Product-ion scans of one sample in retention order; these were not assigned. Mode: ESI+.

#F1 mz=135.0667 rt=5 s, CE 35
84.2956:982; 91.0550:999; 106.1825:882; 108.4191:719; 132.4103:807

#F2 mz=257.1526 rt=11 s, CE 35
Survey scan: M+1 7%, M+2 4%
90.0918:13; 194.1181:19; 194.1369:21; 212.0159:13; 212.0951:999; 212.1824:11; 240.1431:17

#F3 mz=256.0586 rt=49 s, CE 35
51.9691:22; 79.8822:26; 85.0407:28; 89.0604:105; 133.0858:59; 152.1793:33; 165.1397:39; 166.9754:126; 192.2171:32; 193.1338:999; 212.0334:285; 212.1287:75; 215.0792:42; 221.1275:45; 236.0606:31; 239.1394:640

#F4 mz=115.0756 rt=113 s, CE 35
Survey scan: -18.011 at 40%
70.0659:734; 79.9073:274; 80.8878:309; 88.0765:999; 98.0687:736; 98.0972:920; 105.0312:324

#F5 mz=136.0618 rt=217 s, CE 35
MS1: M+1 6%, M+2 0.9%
119.0356:11; 136.0619:999

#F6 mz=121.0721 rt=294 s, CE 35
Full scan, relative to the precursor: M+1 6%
85.6249:232; 100.0249:964; 103.6930:200; 118.0355:999

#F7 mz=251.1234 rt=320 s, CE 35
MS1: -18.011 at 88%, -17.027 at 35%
93.0133:231; 104.1077:999; 132.1020:261; 234.0949:273

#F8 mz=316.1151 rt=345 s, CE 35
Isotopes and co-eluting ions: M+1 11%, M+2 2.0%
70.0658:148; 116.0361:16; 116.0709:999; 116.1011:11

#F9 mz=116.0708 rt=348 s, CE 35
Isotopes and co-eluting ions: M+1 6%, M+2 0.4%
70.0659:999; 116.0709:449

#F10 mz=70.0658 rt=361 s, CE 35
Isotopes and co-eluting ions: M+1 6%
68.0502:16; 70.0658:999

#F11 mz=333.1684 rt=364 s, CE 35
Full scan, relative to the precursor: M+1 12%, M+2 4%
212.0098:12; 212.0615:11; 212.0951:999

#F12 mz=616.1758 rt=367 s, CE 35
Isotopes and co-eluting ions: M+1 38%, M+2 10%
61.9073:50; 234.0779:12; 476.2197:12; 498.1519:68; 543.1477:21; 557.1641:999; 616.1774:355

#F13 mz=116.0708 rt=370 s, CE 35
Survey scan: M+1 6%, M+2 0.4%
70.0659:999; 116.0710:471

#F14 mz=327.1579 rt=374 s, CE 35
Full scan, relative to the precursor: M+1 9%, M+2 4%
212.0517:10; 212.0951:999; 212.1288:15; 212.1754:13

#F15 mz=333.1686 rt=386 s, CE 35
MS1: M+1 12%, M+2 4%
212.0089:12; 212.0951:999; 212.1285:14

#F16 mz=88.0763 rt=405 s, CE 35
72.0814:999

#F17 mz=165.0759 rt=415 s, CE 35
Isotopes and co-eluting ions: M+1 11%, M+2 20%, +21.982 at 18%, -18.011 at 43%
60.0616:256; 74.0244:729; 85.9151:266; 118.0866:404; 120.0814:999; 124.0874:908; 149.0256:329

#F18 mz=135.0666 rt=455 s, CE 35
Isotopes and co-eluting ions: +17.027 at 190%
62.2463:739; 74.3160:812; 91.0548:999; 96.2274:960; 103.9049:987; 118.7667:980

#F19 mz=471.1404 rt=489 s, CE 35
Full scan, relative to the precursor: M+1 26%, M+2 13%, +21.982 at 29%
86.0970:39; 124.9999:25; 184.0134:10; 184.0471:11; 184.0735:999; 184.1070:10; 184.1430:13

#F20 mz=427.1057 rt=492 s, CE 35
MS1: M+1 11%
72.0815:25; 86.0970:126; 104.1073:28; 184.0725:12; 198.0890:13; 202.9771:57; 212.0951:13; 244.0402:999; 324.0070:11; 350.0221:113; 368.0327:65; 409.0942:12

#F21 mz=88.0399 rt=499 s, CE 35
54.1436:157; 59.8803:182; 69.3280:151; 72.0815:999; 79.0466:173; 79.4848:172; 79.4991:168

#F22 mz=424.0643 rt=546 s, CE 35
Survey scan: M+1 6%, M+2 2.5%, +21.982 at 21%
141.9820:15; 142.0033:12; 142.0265:999; 142.0762:11

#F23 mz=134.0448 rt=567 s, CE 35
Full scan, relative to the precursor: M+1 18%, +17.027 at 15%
55.4646:932; 66.1317:999; 67.2226:859; 68.0640:825; 111.0559:960

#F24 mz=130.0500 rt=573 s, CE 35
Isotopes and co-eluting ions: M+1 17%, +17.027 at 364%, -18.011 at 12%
67.2674:289; 72.3155:254; 86.0606:437; 86.0972:999; 90.0557:939; 91.2892:289

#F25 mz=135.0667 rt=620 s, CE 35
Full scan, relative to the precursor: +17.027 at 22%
62.1137:300; 72.2916:267; 77.7042:334; 80.8297:341; 91.2885:999; 104.1887:330; 115.5535:358

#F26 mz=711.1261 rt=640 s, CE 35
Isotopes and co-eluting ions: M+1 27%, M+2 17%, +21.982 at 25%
107.9939:29; 130.0500:139; 131.0452:86; 145.0610:34; 155.0819:42; 162.0226:36; 177.0330:535; 179.0488:105; 181.0613:41; 199.0713:145; 209.0048:135; 211.0208:160; 231.0435:999; 235.0209:264; 235.0445:22; 256.0941:26; 257.0771:53; 265.0306:84; 288.0640:88; 308.0916:44; 355.0744:197; 409.0845:53

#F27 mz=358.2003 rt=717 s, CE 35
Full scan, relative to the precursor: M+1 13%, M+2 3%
212.0148:12; 212.0952:999

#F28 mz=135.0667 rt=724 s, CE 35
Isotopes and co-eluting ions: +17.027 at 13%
53.4730:809; 54.0342:857; 54.5525:798; 72.1279:889; 73.6937:991; 80.2334:941; 80.4527:999

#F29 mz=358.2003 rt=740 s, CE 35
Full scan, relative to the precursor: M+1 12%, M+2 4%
212.0737:11; 212.0952:999; 212.1726:11

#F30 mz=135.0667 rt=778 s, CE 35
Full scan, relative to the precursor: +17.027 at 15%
52.1919:999; 55.6049:766; 56.3646:863; 58.7421:784; 65.3756:744; 78.7585:773; 83.8855:941; 94.8209:930; 98.7458:906; 129.2027:856

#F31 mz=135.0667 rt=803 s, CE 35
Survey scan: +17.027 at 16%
54.0681:768; 73.8044:856; 77.0532:881; 83.2613:999

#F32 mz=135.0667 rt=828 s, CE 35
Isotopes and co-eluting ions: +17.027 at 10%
51.0833:727; 68.9601:786; 72.1452:803; 73.3284:680; 91.2882:999

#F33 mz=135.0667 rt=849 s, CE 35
55.8621:683; 58.0520:649; 63.6207:721; 80.3613:782; 126.3895:887; 130.5285:999

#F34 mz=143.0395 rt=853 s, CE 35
78.9975:47; 97.0081:176; 98.0606:29; 102.0131:42; 120.0238:999; 124.9383:64

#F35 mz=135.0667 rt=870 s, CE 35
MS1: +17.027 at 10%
83.0244:999

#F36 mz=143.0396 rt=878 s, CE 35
97.0081:161; 102.0136:41; 120.0238:999; 124.9383:30; 129.0313:22; 143.0403:33

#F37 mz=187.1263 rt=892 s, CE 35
83.0863:89; 88.0220:370; 128.9536:999; 160.9647:50; 187.1264:286

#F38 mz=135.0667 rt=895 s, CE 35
51.2080:754; 63.9055:732; 65.8220:825; 75.8081:857; 91.2879:999

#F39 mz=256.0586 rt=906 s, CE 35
74.9507:59; 80.9976:66; 84.0534:55; 89.0603:279; 89.1164:56; 90.8853:72; 133.0858:130; 166.9754:184; 193.1336:999; 212.0330:439; 212.1272:123; 221.1315:79; 239.1390:792

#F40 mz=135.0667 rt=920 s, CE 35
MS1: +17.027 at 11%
71.2476:969; 72.9181:778; 83.6360:815; 90.3946:907; 105.1800:954; 117.7395:999

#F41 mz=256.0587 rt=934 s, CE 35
50.0593:47; 51.9758:47; 62.8837:57; 89.0603:219; 133.0858:146; 166.9756:165; 193.1335:999; 200.0343:59; 212.0330:443; 212.1284:100; 227.7726:58; 239.1390:721

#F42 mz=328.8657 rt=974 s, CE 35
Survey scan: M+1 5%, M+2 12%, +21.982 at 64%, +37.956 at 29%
98.9847:28; 144.9276:204; 160.8451:14; 160.9015:999

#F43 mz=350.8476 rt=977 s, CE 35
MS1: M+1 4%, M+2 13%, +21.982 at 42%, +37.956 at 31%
137.1344:12; 144.9276:274; 160.8813:21; 160.9015:999; 160.9292:14; 160.9543:11; 220.7534:12; 266.8670:19; 323.1274:12; 332.7612:11

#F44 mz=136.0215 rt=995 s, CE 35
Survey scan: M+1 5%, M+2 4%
93.1273:36; 136.0216:999

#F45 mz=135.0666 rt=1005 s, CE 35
60.9254:757; 65.1749:840; 66.0887:808; 70.4174:999; 78.3559:866; 87.2715:854; 88.2569:958; 103.8259:965

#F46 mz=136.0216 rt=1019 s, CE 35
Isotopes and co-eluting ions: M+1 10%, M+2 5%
55.9367:30; 88.0358:36; 92.0486:35; 136.0216:999

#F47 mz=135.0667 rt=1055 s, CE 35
61.9054:45; 73.0655:98; 88.0583:999; 108.0163:64; 135.0666:386

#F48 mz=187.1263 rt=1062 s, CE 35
54.0378:44; 83.0862:112; 88.0223:399; 128.9537:999; 134.1582:49; 187.1265:247

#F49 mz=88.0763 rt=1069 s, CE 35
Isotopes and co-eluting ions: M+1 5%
70.0659:160; 88.0763:999

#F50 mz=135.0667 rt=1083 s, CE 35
69.4761:51; 73.0656:102; 80.5620:53; 88.0584:999; 94.3290:61; 97.2155:52; 115.4777:54; 135.0667:282

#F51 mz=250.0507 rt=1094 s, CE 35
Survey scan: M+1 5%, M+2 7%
51.5865:590; 80.7755:740; 89.4747:758; 188.2507:712; 200.8463:723; 242.0354:999; 250.0542:866

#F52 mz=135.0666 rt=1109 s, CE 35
50.4734:37; 59.4456:52; 59.7887:47; 60.8659:45; 73.0653:104; 88.0585:999; 114.2181:62; 130.1756:58; 135.0668:452

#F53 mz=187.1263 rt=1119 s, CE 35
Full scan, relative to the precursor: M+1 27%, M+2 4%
83.0862:123; 88.0221:489; 96.8548:69; 128.9538:999; 187.1267:332

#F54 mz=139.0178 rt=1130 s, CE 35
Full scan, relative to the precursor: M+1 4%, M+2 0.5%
56.9656:999; 97.9917:98; 116.0022:110; 137.0664:54

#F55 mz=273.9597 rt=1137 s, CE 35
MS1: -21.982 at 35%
58.4822:223; 62.4782:265; 68.2831:278; 90.1058:242; 115.6570:238; 124.6314:266; 130.3083:258; 142.6294:303; 156.8989:263; 180.2960:293; 256.9332:999

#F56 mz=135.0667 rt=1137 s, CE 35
73.0655:83; 88.0584:999; 132.9026:45; 135.0667:289

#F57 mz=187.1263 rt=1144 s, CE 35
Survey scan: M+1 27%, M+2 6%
83.0862:163; 88.0221:621; 128.9537:999; 187.1267:262

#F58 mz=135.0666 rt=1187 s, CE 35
73.0656:67; 82.9934:42; 88.0583:999; 135.0667:311

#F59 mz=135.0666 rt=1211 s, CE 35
63.9738:32; 73.0657:79; 88.0584:999; 109.0470:36; 135.0668:273

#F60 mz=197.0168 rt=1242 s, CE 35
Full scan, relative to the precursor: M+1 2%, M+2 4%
74.9023:23; 129.0265:32; 132.9665:33; 134.8889:31; 150.9771:111; 168.9869:73; 174.0013:999; 174.9851:975; 192.0122:108; 197.0178:33

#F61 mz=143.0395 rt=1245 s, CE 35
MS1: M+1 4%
78.9974:21; 81.0032:18; 87.0940:17; 97.0082:175; 102.0129:18; 105.0491:16; 120.0239:999; 143.0400:48

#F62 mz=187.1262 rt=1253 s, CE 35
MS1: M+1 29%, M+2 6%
88.0222:531; 128.9537:999; 131.8947:82; 187.1267:277

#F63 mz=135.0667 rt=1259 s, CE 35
73.0656:68; 84.0647:35; 88.0583:999; 135.0666:307

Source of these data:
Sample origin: Mus musculus
Acquired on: Thermo Q Exactive Orbitrap
Preparation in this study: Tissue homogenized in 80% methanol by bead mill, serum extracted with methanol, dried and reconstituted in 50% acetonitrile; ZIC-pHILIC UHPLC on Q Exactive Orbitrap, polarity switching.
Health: diabetic pregnancy (hyperglycemic)
Time: embryonic day 12
Genotype: Akita diabetic dam
Treatment: 13C-glucose infusion of dam for 3 hours
Material: fetal heart
Data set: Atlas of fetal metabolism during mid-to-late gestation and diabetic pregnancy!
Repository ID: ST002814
